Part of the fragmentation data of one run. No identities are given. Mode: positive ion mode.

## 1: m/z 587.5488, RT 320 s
mz: [217.1226, 271.2121, 277.2133, 292.2308, 292.9014, 324.8740, 329.1012, 346.7730, 363.1333, 379.2877, 419.3915, 419.7633, 429.2802, 446.3273, 450.3537, 453.3419, 463.3171, 475.3074, 501.3037, 525.4305, 533.3318, 541.2875, 548.3040, 567.3694, 573.4727, 585.4073, 585.9302, 587.5497]
i: [7, 7, 12, 7, 6, 8, 7, 8, 8, 10, 7, 8, 7, 6, 11, 17, 6, 7, 8, 6, 7, 8, 8, 7, 10, 31, 6, 100]

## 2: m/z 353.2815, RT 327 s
mz: [75.0242, 77.0076, 81.0693, 85.0449, 95.0171, 99.0650, 111.0614, 113.0764, 114.0821, 115.0595, 116.0641, 117.0773, 129.0724, 139.1453, 155.1154, 209.0813, 231.1312, 243.0740, 295.2798, 297.2194, 301.2459, 313.2877, 325.1406, 331.2526, 331.3040, 331.3465, 332.3023, 349.3251]
i: [7, 12, 5, 7, 4, 6, 7, 24, 6, 11, 6, 13, 7, 5, 5, 4, 7, 7, 14, 5, 6, 34, 7, 7, 100, 6, 9, 13]

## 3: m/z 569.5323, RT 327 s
mz: [101.0230, 137.1306, 155.1116, 171.1418, 200.9550, 233.1117, 270.2154, 281.2990, 282.2762, 309.3214, 311.3103, 312.3128, 331.2974, 337.1698, 354.8808, 373.7701, 380.1774, 391.3529, 433.2992, 437.9951, 444.1423, 475.3816, 489.8862, 533.3167, 550.9078, 551.3575, 566.5804, 569.5284]
i: [9, 7, 16, 7, 9, 7, 8, 13, 15, 10, 15, 8, 14, 9, 9, 10, 8, 8, 8, 13, 7, 7, 7, 7, 9, 9, 17, 100]

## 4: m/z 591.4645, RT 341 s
mz: [95.0855, 97.1009, 121.0972, 181.1188, 183.1354, 185.1181, 205.1597, 223.1640, 263.2351, 277.2137, 279.2353, 280.2341, 297.2390, 307.2668, 337.2309, 339.2460, 391.3448, 435.3443, 557.4617, 559.4727, 575.4719, 576.4736, 577.4794, 578.4967, 588.5527, 589.4484, 589.5519, 591.4577]
i: [15, 15, 15, 12, 12, 14, 13, 17, 15, 16, 37, 14, 13, 19, 14, 22, 19, 25, 22, 28, 33, 14, 18, 16, 50, 16, 14, 100]

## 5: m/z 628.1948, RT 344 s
mz: [147.0612, 149.0444, 170.9960, 223.0602, 224.0627, 225.0395, 226.0418, 281.0508, 282.0509, 285.0064, 297.0802, 299.0723, 300.0546, 337.1613, 355.0671, 356.0624, 357.0757, 371.1005, 372.1065, 373.0823, 374.0973, 429.0947, 430.0930, 431.0926, 445.1158, 447.1257, 590.6567, 593.4236]
i: [9, 14, 8, 34, 8, 20, 13, 18, 8, 21, 13, 9, 16, 8, 93, 26, 18, 100, 34, 20, 14, 9, 11, 13, 10, 11, 9, 11]

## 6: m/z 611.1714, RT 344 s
mz: [141.0561, 186.1169, 200.9516, 207.0300, 223.0715, 223.1682, 241.1935, 279.2276, 282.0476, 283.2644, 300.2653, 335.2131, 355.0660, 356.0702, 357.0612, 361.2288, 371.1088, 373.1068, 385.2873, 410.3588, 439.3360, 505.3962, 526.8179, 571.2344, 577.5059, 608.3032, 609.3356, 609.3961]
i: [13, 11, 11, 15, 21, 13, 13, 12, 11, 11, 15, 18, 100, 50, 53, 26, 31, 12, 11, 17, 13, 11, 13, 11, 13, 12, 40, 25]

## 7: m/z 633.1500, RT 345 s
mz: [197.0739, 263.1239, 285.0222, 324.7186, 332.1041, 335.2188, 343.1015, 353.2291, 355.0620, 357.0583, 357.1998, 371.1062, 372.2119, 375.3214, 431.0818, 446.1122, 449.1400, 473.0149, 491.3341, 519.2667, 557.3560, 569.3400, 574.2537, 607.3798, 629.2404, 630.2358, 631.4545, 633.1533]
i: [6, 6, 9, 7, 9, 6, 12, 6, 6, 10, 5, 6, 7, 6, 6, 5, 5, 6, 6, 7, 7, 6, 6, 7, 8, 12, 16, 100]

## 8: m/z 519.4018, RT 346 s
mz: [142.8966, 145.0960, 165.1101, 208.8500, 209.0745, 212.0816, 237.1463, 239.1610, 240.1678, 251.1991, 265.1718, 291.2285, 303.2324, 332.0039, 355.3041, 377.2621, 378.2729, 380.1590, 387.3540, 423.3737, 437.3709, 461.2489, 484.3410, 487.4270, 495.9820, 516.3739, 517.3827, 519.4055]
i: [9, 9, 10, 9, 8, 8, 8, 100, 15, 8, 8, 8, 9, 8, 9, 21, 25, 9, 12, 8, 8, 11, 11, 9, 8, 13, 36, 78]

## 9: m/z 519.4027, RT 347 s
mz: [87.0436, 97.1037, 100.0438, 135.0781, 145.1021, 179.0646, 198.0824, 239.1601, 240.1627, 241.1659, 247.1608, 271.1118, 293.2121, 295.2286, 303.2291, 346.1565, 349.3047, 371.0452, 377.2771, 407.0907, 423.3239, 428.9338, 459.4308, 505.4094, 517.1858, 517.3779, 517.4254, 519.4031]
i: [5, 5, 5, 5, 5, 5, 4, 88, 17, 5, 8, 4, 5, 4, 17, 6, 4, 4, 4, 5, 4, 4, 7, 4, 6, 21, 15, 100]

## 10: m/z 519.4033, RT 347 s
mz: [139.1451, 143.1041, 176.0253, 190.9043, 209.0764, 239.1588, 240.1609, 249.1745, 250.1885, 280.1849, 284.8116, 303.2255, 304.2418, 350.3070, 351.2688, 361.7673, 377.2730, 383.3115, 467.4272, 469.4068, 484.3827, 487.4137, 494.1633, 499.0894, 503.4035, 517.3167, 517.3464, 519.3986]
i: [6, 6, 6, 7, 6, 45, 5, 5, 5, 6, 8, 22, 5, 5, 6, 6, 9, 5, 6, 9, 6, 6, 5, 5, 8, 8, 10, 100]

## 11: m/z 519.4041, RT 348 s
mz: [123.1156, 151.1065, 185.0883, 193.1564, 199.1464, 209.1553, 237.1427, 239.1590, 240.1624, 252.1385, 263.2361, 288.2701, 292.9409, 303.2215, 377.3410, 381.3032, 453.3677, 483.4302, 487.4069, 499.4648, 502.4528, 503.3274, 503.4074, 505.4321, 516.3580, 517.3135, 517.3907, 519.4050]
i: [9, 6, 6, 7, 5, 6, 6, 94, 6, 7, 6, 6, 6, 15, 6, 6, 9, 7, 10, 6, 6, 6, 16, 12, 6, 7, 6, 100]

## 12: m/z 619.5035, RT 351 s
mz: [337.2322, 339.2482, 393.9711, 415.9711, 477.9860, 540.0057, 558.0148, 616.4567, 617.4763]
i: [14, 17, 4, 4, 4, 8, 9, 4, 100]

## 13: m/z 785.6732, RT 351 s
mz: [124.9933, 165.9181, 184.0710, 185.0761, 202.0930, 218.9256, 256.8087, 364.7899, 368.9940, 372.7116, 375.1210, 534.7610, 573.6337, 616.4526, 616.4857, 617.4688, 618.4747, 619.4386, 619.4860, 620.4848, 621.2905, 621.4626, 646.7888, 709.3971, 737.4146, 781.6313, 782.1860, 783.1663]
i: [4, 4, 100, 9, 4, 4, 4, 4, 4, 4, 4, 4, 4, 4, 4, 24, 6, 4, 11, 7, 7, 5, 6, 4, 4, 6, 5, 5]

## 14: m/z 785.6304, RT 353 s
mz: [86.0953, 125.0003, 184.0712, 185.0769, 253.8648, 344.7738, 393.2952, 395.1679, 414.2448, 482.9323, 591.8442, 617.4706, 618.4731, 619.4448, 619.4879, 620.4979, 666.5605, 737.4024, 783.1696]
i: [3, 3, 100, 4, 4, 3, 6, 4, 3, 3, 3, 10, 5, 3, 14, 5, 4, 4, 3]

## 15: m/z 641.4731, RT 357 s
mz: [91.0526, 174.8014, 200.9503, 247.1591, 263.2338, 287.1414, 288.2180, 304.9022, 326.7007, 348.7968, 355.0648, 360.2228, 361.2326, 362.2284, 388.2592, 392.3010, 406.2279, 446.9522, 464.0346, 478.0647, 479.3261, 499.7277, 586.6724, 601.3324, 607.3945, 639.2880, 639.4568, 641.4692]
i: [11, 9, 10, 11, 8, 8, 9, 10, 7, 8, 9, 7, 95, 12, 9, 8, 8, 8, 10, 8, 10, 13, 9, 8, 9, 11, 36, 100]

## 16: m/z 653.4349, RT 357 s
mz: [142.0254, 170.0156, 173.0145, 221.0796, 243.2144, 340.1619, 355.0776, 360.3336, 371.1568, 372.1743, 373.1816, 374.1902, 389.2080, 391.0851, 391.1962, 392.2011, 393.1609, 393.1922, 394.1856, 440.8192, 467.9201, 468.3335, 498.3888, 539.0364, 593.9916, 619.4330, 651.4119, 653.4398]
i: [12, 8, 12, 9, 9, 8, 9, 10, 7, 9, 33, 11, 23, 8, 100, 31, 16, 31, 11, 11, 9, 10, 10, 8, 9, 8, 11, 26]

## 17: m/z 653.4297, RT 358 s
mz: [95.0833, 183.1376, 231.0239, 283.0832, 299.2453, 315.1071, 344.7659, 358.8337, 371.1727, 373.0464, 373.1823, 374.1882, 375.1831, 375.2352, 389.1781, 391.1976, 392.2007, 393.1915, 394.1962, 405.2046, 431.3444, 555.9999, 587.5451, 597.4565, 620.4344, 633.5296, 651.4252, 653.4254]
i: [14, 8, 8, 8, 11, 7, 10, 7, 66, 7, 23, 8, 19, 8, 20, 100, 29, 42, 7, 8, 10, 11, 10, 9, 12, 9, 15, 36]

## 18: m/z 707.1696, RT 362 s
mz: [80.9484, 147.0644, 183.9592, 225.0626, 249.2460, 281.0473, 285.0056, 285.8027, 297.0889, 300.0865, 310.8772, 355.0719, 357.0624, 360.0290, 372.1063, 373.0992, 374.0972, 429.0853, 431.0890, 432.0595, 441.3604, 447.1119, 571.5720, 589.3857, 671.3825, 672.2294, 704.9536, 707.1704]
i: [4, 2, 2, 2, 2, 3, 2, 2, 2, 2, 2, 3, 4, 3, 4, 5, 3, 2, 3, 2, 2, 4, 2, 3, 2, 2, 2, 100]

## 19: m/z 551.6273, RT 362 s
mz: [109.0630, 120.8321, 135.1166, 162.9046, 163.1025, 183.0469, 237.0911, 282.2828, 284.8254, 286.7529, 297.2423, 298.3421, 311.2467, 329.1119, 336.1254, 386.0096, 386.2305, 386.9649, 437.2264, 488.4547, 517.4529, 518.7981, 533.4562, 535.5281, 549.2964, 549.3764, 549.6085, 551.6296]
i: [13, 36, 15, 18, 11, 11, 13, 21, 14, 22, 14, 12, 13, 13, 11, 14, 13, 18, 11, 13, 14, 14, 20, 19, 14, 18, 12, 100]

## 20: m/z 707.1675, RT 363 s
mz: [80.9469, 167.0639, 174.0278, 272.0751, 299.0749, 303.0163, 315.1765, 344.0171, 355.0677, 356.0728, 357.0630, 358.0655, 359.0577, 371.1010, 372.0991, 373.1020, 374.1025, 430.0901, 431.0855, 445.1349, 446.7493, 447.1147, 448.1214, 469.6672, 645.4528, 646.5574, 666.4639, 707.1705]
i: [1, 1, 1, 1, 1, 1, 1, 2, 4, 2, 2, 2, 2, 4, 2, 5, 2, 2, 1, 1, 1, 4, 4, 1, 2, 2, 1, 100]

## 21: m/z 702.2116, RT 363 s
mz: [167.0543, 223.0618, 226.0366, 239.0971, 266.9932, 269.9942, 277.2180, 281.0491, 282.0468, 285.0061, 297.0835, 298.0775, 299.0611, 341.0161, 342.0117, 355.0692, 356.0652, 359.0303, 371.1037, 372.1006, 373.0965, 429.0884, 431.0817, 445.1190, 490.0671, 567.3881, 663.4747, 667.5431]
i: [17, 45, 15, 22, 14, 22, 13, 21, 14, 16, 21, 29, 47, 16, 25, 97, 51, 28, 87, 18, 35, 76, 21, 100, 13, 15, 20, 14]

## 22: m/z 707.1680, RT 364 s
mz: [117.0863, 149.0438, 216.9243, 223.0600, 254.8284, 281.0493, 283.0578, 297.0807, 301.0527, 357.0654, 358.0780, 359.2788, 372.0986, 373.1047, 374.1077, 375.0986, 386.7969, 429.0928, 447.1191, 450.1168, 473.2366, 540.9880, 559.0039, 619.4924, 631.9837, 704.2254, 704.5532, 707.1718]
i: [2, 3, 5, 5, 3, 3, 3, 5, 2, 8, 2, 3, 4, 8, 3, 2, 2, 3, 5, 3, 2, 2, 3, 3, 3, 3, 3, 100]

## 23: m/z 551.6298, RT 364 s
mz: [107.9721, 135.1152, 171.0468, 231.0583, 251.8203, 254.9875, 282.2690, 283.2875, 294.2437, 296.3284, 297.8179, 298.3472, 299.3041, 314.0976, 356.9888, 375.1995, 435.3837, 509.2954, 510.1429, 510.3110, 511.3702, 519.4775, 523.8621, 533.4681, 548.4572, 548.5970, 549.4363, 551.6282]
i: [7, 7, 8, 5, 7, 6, 6, 8, 6, 6, 8, 19, 6, 6, 6, 7, 6, 6, 8, 8, 7, 8, 8, 14, 7, 7, 9, 100]

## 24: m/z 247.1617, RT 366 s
mz: [80.9463, 117.9588, 120.9638, 124.0861, 126.0937, 148.0869, 165.1099, 189.1159, 206.1545, 247.1640]
i: [3, 3, 4, 100, 4, 10, 4, 4, 6, 18]

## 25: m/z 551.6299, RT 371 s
mz: [80.9479, 90.9778, 140.0659, 162.0993, 174.9925, 192.9009, 242.8451, 265.2510, 266.7887, 280.2637, 281.2437, 283.2602, 284.8024, 295.1566, 296.2531, 298.3469, 299.3562, 299.8492, 302.0194, 308.2668, 313.2850, 323.1462, 328.7337, 381.2990, 437.1949, 495.1500, 549.6258, 551.6312]
i: [14, 9, 11, 8, 11, 8, 15, 8, 9, 9, 8, 13, 10, 10, 10, 12, 8, 8, 9, 8, 9, 8, 11, 15, 10, 8, 8, 100]

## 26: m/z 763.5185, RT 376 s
mz: [101.0705, 102.0640, 184.0693, 185.0742, 198.8631, 231.0621, 244.1704, 284.8336, 313.0589, 337.0993, 348.0724, 373.1141, 387.2518, 437.3401, 441.7243, 443.6994, 469.3452, 544.7627, 589.5486, 593.9113, 594.6479, 600.1224, 601.4584, 647.5710, 708.1636, 761.2906, 761.5111, 763.5267]
i: [100, 7, 61, 9, 9, 10, 10, 9, 11, 10, 8, 7, 8, 8, 10, 9, 16, 9, 11, 9, 7, 7, 9, 8, 11, 12, 8, 9]

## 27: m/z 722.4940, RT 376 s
mz: [432.2585, 495.2758, 551.3277, 552.3452, 607.3878, 608.4112, 663.4528, 664.4669, 665.4730, 685.3729, 685.4378, 686.4434]
i: [3, 5, 7, 4, 8, 5, 15, 10, 4, 4, 100, 25]

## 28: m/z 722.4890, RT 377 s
mz: [495.2642, 551.3295, 552.3301, 607.3848, 608.3815, 663.4066, 663.4530, 664.4547, 685.4354, 686.4411]
i: [5, 11, 6, 11, 4, 4, 16, 14, 100, 35]

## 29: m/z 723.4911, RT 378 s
mz: [551.3229, 607.3991, 663.4611, 664.4639, 685.4365, 686.4404, 687.4453]
i: [4, 7, 14, 9, 100, 34, 4]

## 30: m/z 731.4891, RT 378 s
mz: [157.0282, 191.1814, 235.9836, 284.7964, 295.0882, 308.8115, 323.2405, 363.2867, 384.7466, 390.0325, 427.3034, 431.0666, 561.0246, 561.5256, 562.4227, 567.6111, 604.5156, 623.4700, 629.1251, 641.2920, 663.4505, 675.4179, 686.4448, 687.4469, 688.4432, 689.4618, 727.4750, 728.5106]
i: [6, 7, 8, 7, 8, 7, 5, 5, 6, 6, 5, 6, 5, 5, 5, 6, 5, 4, 5, 6, 4, 6, 63, 100, 17, 13, 8, 7]

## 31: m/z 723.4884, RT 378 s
mz: [607.3858, 663.4554, 664.4539, 685.4370, 686.4381, 687.4413]
i: [4, 10, 5, 100, 30, 7]

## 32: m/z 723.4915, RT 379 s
mz: [495.2669, 551.3298, 607.3841, 663.4521, 664.4603, 685.4360, 686.4413, 687.4433]
i: [4, 5, 5, 11, 8, 100, 26, 3]

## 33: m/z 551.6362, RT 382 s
mz: [80.9479, 82.9409, 140.0677, 140.1501, 196.8697, 213.9858, 223.0482, 233.8739, 243.8421, 256.8279, 298.3472, 299.2933, 322.9528, 377.3439, 399.0402, 432.6623, 439.2402, 469.2264, 487.0005, 490.2930, 501.4654, 508.0040, 515.3557, 531.4511, 535.5084]
i: [56, 44, 44, 47, 53, 42, 50, 27, 55, 56, 66, 26, 34, 48, 42, 44, 35, 40, 56, 55, 100, 29, 42, 39, 39]

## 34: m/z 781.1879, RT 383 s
mz: [124.0838, 140.0618, 184.0728, 209.0742, 214.8553, 266.9944, 270.8862, 301.0505, 322.9637, 355.0725, 357.0722, 361.0197, 371.1080, 372.0999, 373.0958, 409.7883, 425.7372, 448.1075, 473.1577, 505.0909, 532.8862, 535.6758, 655.3055, 663.4645, 699.3653, 778.5261, 779.5453, 781.1899]
i: [5, 3, 12, 3, 3, 3, 4, 5, 3, 4, 4, 4, 3, 4, 5, 3, 3, 4, 4, 5, 4, 4, 3, 6, 4, 3, 5, 100]

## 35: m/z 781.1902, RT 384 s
mz: [149.0398, 177.0479, 184.0695, 222.0820, 252.0632, 281.0466, 283.0475, 297.0732, 298.0828, 299.0824, 300.0587, 355.0717, 356.0681, 357.0748, 371.1014, 372.0986, 373.0941, 374.0859, 430.0858, 431.0804, 446.1177, 447.1159, 450.1175, 642.4565, 706.9169, 722.6012, 778.2399, 781.1889]
i: [3, 2, 4, 2, 3, 3, 3, 2, 2, 3, 5, 10, 2, 3, 11, 3, 6, 2, 7, 4, 3, 3, 3, 2, 2, 2, 5, 100]

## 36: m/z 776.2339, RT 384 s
mz: [111.9670, 167.0518, 207.0280, 223.0626, 224.0677, 281.0473, 285.0110, 295.0013, 297.0824, 298.0890, 299.0590, 299.0876, 355.0688, 356.0703, 357.0584, 360.0359, 361.0207, 371.1050, 372.1040, 373.1056, 374.0990, 429.0891, 429.7826, 431.0914, 445.1096, 446.1170, 447.1134, 575.0464]
i: [12, 16, 14, 43, 17, 26, 17, 12, 37, 21, 36, 22, 100, 49, 22, 16, 18, 87, 33, 13, 13, 42, 12, 29, 36, 19, 16, 13]

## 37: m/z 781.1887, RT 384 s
mz: [117.0805, 184.0759, 192.0718, 218.8614, 223.0617, 223.8822, 281.0441, 284.9167, 297.0772, 298.0769, 299.0858, 300.0586, 302.0730, 311.0438, 343.0109, 355.0666, 356.0713, 357.0747, 361.0275, 371.0967, 372.0995, 373.1016, 431.0845, 445.1247, 446.1219, 447.1195, 505.1107, 781.1886]
i: [2, 6, 2, 2, 3, 2, 3, 2, 3, 2, 5, 2, 2, 2, 2, 13, 3, 4, 3, 10, 6, 8, 3, 4, 3, 3, 2, 100]

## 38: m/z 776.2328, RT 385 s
mz: [96.9194, 113.0679, 184.8878, 223.0596, 224.0630, 230.9966, 266.9987, 281.0533, 285.0036, 297.0786, 299.0657, 300.0600, 339.0386, 342.0165, 355.0677, 356.0647, 357.0720, 371.0983, 372.1018, 373.0958, 430.0771, 431.0908, 445.1220, 503.1069, 506.1303, 609.6650, 655.9255, 733.2164]
i: [10, 10, 10, 15, 13, 10, 17, 24, 11, 19, 27, 11, 11, 9, 61, 39, 11, 100, 35, 36, 10, 18, 37, 29, 10, 9, 9, 9]

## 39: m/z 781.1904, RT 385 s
mz: [99.0796, 116.1052, 118.0867, 184.0710, 194.1179, 224.0532, 226.0299, 281.0608, 299.0614, 344.8513, 353.1598, 355.0753, 356.0715, 357.0699, 369.1953, 371.1002, 372.0974, 373.1000, 430.0624, 446.7213, 446.8265, 448.1083, 473.1615, 722.8502, 762.5281, 766.5558, 778.2717, 781.1860]
i: [4, 5, 3, 9, 3, 3, 3, 3, 7, 3, 3, 10, 4, 6, 5, 11, 6, 6, 6, 3, 3, 3, 4, 3, 3, 4, 4, 100]

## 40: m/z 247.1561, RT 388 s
mz: [76.0434, 80.9475, 82.9474, 83.0872, 107.9671, 116.9593, 118.9640, 124.0567, 124.0861, 125.0892, 165.1166, 186.1012, 189.1093, 206.1376]
i: [7, 34, 7, 5, 3, 4, 4, 6, 100, 9, 7, 5, 12, 4]

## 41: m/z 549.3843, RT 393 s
mz: [80.9401, 96.9205, 118.0210, 184.8839, 190.9017, 216.9206, 220.8565, 231.0551, 297.3354, 310.1566, 313.1188, 316.8576, 323.1620, 381.3010, 382.2968, 404.7484, 425.7989, 457.1483, 471.0553, 471.1205, 479.0836, 488.0169, 515.3045, 536.2759, 547.2829, 547.4438, 547.4745, 549.3796]
i: [28, 40, 37, 27, 37, 27, 38, 37, 39, 25, 38, 51, 27, 26, 21, 26, 25, 35, 38, 22, 60, 31, 30, 26, 38, 22, 31, 100]

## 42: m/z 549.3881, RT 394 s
mz: [80.9477, 124.1130, 165.9198, 179.0679, 188.9105, 190.9027, 196.8627, 216.9192, 218.8529, 233.0734, 248.8591, 259.1579, 266.8905, 296.3361, 299.2925, 353.9080, 378.7653, 381.3027, 381.9268, 417.0088, 481.2211, 505.2730, 518.3378, 547.3482, 547.3862, 549.3876]
i: [42, 47, 27, 29, 30, 27, 100, 33, 37, 29, 27, 26, 39, 33, 27, 18, 37, 23, 38, 30, 38, 44, 21, 18, 48, 49]

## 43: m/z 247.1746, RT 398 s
mz: [80.9487, 124.0867, 125.0873, 148.0838, 189.1140, 190.9909, 200.9913, 205.1338, 230.8847, 237.8813]
i: [14, 100, 13, 4, 7, 4, 4, 4, 5, 4]

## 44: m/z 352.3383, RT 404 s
mz: [75.0272, 80.9463, 82.9461, 85.0993, 87.0635, 93.0246, 99.1165, 101.0763, 111.1172, 119.0843, 127.0921, 141.9856, 145.0996, 181.1907, 230.9885, 263.2373, 265.1407, 301.2878, 307.1349, 311.3001, 329.2365, 329.3208, 329.7679, 330.2995, 330.3284, 332.3251, 347.3311, 352.3374]
i: [5, 4, 5, 5, 7, 4, 4, 4, 6, 4, 7, 4, 4, 4, 4, 4, 6, 4, 4, 5, 5, 100, 5, 6, 13, 4, 8, 50]

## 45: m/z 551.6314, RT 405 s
mz: [80.9462, 133.9933, 151.0723, 153.0526, 176.9709, 178.9819, 193.0843, 200.9970, 249.1173, 274.8337, 281.8375, 284.2885, 298.3457, 299.2657, 310.3139, 312.3175, 338.9789, 340.7689, 362.8222, 371.1066, 381.2003, 392.2718, 454.9873, 470.4378, 511.3786, 549.3004, 549.4643, 551.6290]
i: [20, 9, 6, 8, 7, 5, 8, 5, 6, 5, 8, 6, 12, 7, 7, 6, 8, 7, 6, 6, 9, 7, 7, 8, 6, 5, 7, 100]

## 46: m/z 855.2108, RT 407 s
mz: [282.0582, 301.0580, 342.3801, 356.0636, 357.0760, 371.1024, 372.0986, 373.0943, 374.1120, 375.1027, 376.0915, 393.2612, 429.0937, 430.0851, 437.1760, 445.1096, 446.1227, 447.1208, 469.9702, 487.8294, 498.1047, 602.4539, 678.9762, 681.7922, 772.9349, 814.9689, 852.2330, 855.2053]
i: [10, 31, 10, 15, 9, 32, 28, 23, 9, 23, 10, 11, 12, 11, 10, 11, 23, 13, 11, 10, 12, 10, 11, 11, 9, 9, 11, 100]

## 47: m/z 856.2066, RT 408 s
mz: [196.8647, 223.0764, 225.0396, 299.0568, 326.8013, 337.0617, 343.0042, 351.2443, 355.0695, 356.0649, 357.0699, 373.0981, 379.8147, 397.3213, 429.0661, 431.0923, 432.0718, 443.1422, 445.1125, 446.1380, 447.0941, 504.1229, 536.3874, 616.7599, 618.0125, 619.5345, 853.1647, 856.2094]
i: [6, 6, 7, 9, 7, 6, 7, 7, 13, 10, 25, 18, 7, 8, 7, 11, 10, 10, 7, 9, 11, 7, 7, 7, 8, 6, 7, 100]

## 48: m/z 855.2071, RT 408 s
mz: [96.9221, 223.0676, 225.0540, 256.8187, 284.8141, 285.0055, 297.0862, 299.0533, 301.0544, 307.0734, 342.0094, 355.0648, 356.0679, 357.0641, 371.1104, 372.1041, 373.1003, 374.1054, 380.9665, 429.0879, 431.0809, 445.1110, 447.1155, 476.8022, 519.4444, 523.7247, 817.2076, 855.2098]
i: [6, 8, 7, 6, 4, 7, 6, 5, 5, 4, 4, 20, 9, 19, 6, 8, 21, 6, 5, 5, 7, 7, 11, 5, 4, 5, 5, 100]

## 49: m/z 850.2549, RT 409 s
mz: [167.0518, 176.0795, 223.0568, 281.0515, 285.0077, 287.0004, 297.0800, 299.0581, 299.0934, 339.8025, 341.0182, 355.0640, 356.0645, 357.0633, 371.1000, 373.1043, 404.9576, 429.0834, 430.0848, 431.0809, 445.1211, 446.1306, 498.7704, 503.1085, 505.1137, 519.1466, 542.6594, 787.3277]
i: [15, 15, 23, 26, 20, 15, 21, 54, 17, 18, 29, 100, 22, 24, 89, 25, 17, 31, 21, 34, 22, 16, 15, 38, 18, 17, 18, 19]

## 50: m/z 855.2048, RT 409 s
mz: [144.0018, 207.0418, 211.0057, 231.0630, 281.0493, 287.0829, 295.1075, 297.0756, 355.0702, 356.0620, 363.8822, 371.0982, 372.1005, 373.0925, 375.0717, 382.0401, 399.9926, 445.1297, 446.1322, 447.1080, 448.1169, 449.0924, 470.7579, 521.1360, 792.8910, 851.5683, 853.6814, 855.2097]
i: [4, 6, 4, 6, 6, 6, 5, 10, 15, 18, 5, 12, 9, 17, 4, 5, 5, 6, 5, 11, 7, 5, 6, 9, 8, 4, 5, 100]

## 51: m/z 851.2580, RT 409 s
mz: [184.0763, 223.0691, 225.0410, 265.0241, 281.0493, 284.9989, 297.0839, 299.0588, 301.0502, 319.8221, 341.0108, 355.0699, 356.0598, 371.1017, 372.1076, 373.1023, 384.1407, 415.0343, 429.0919, 445.1185, 456.4862, 491.3300, 503.1089, 512.9816, 568.8857, 577.1503, 587.5558, 703.2807]
i: [13, 11, 10, 14, 22, 10, 23, 23, 23, 12, 13, 100, 13, 71, 20, 16, 10, 10, 29, 27, 13, 12, 14, 10, 11, 12, 15, 14]

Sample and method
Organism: Homo sapiens
MS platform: maXis
Preparation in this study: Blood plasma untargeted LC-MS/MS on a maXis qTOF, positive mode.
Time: 360 min after dosing
Method: LC-MS/MS positive mode maXis
Clinical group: before antibiotics
Treatment: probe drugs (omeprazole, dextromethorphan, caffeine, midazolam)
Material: blood plasma
Data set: INN - Drug Metabolism Blood
Repository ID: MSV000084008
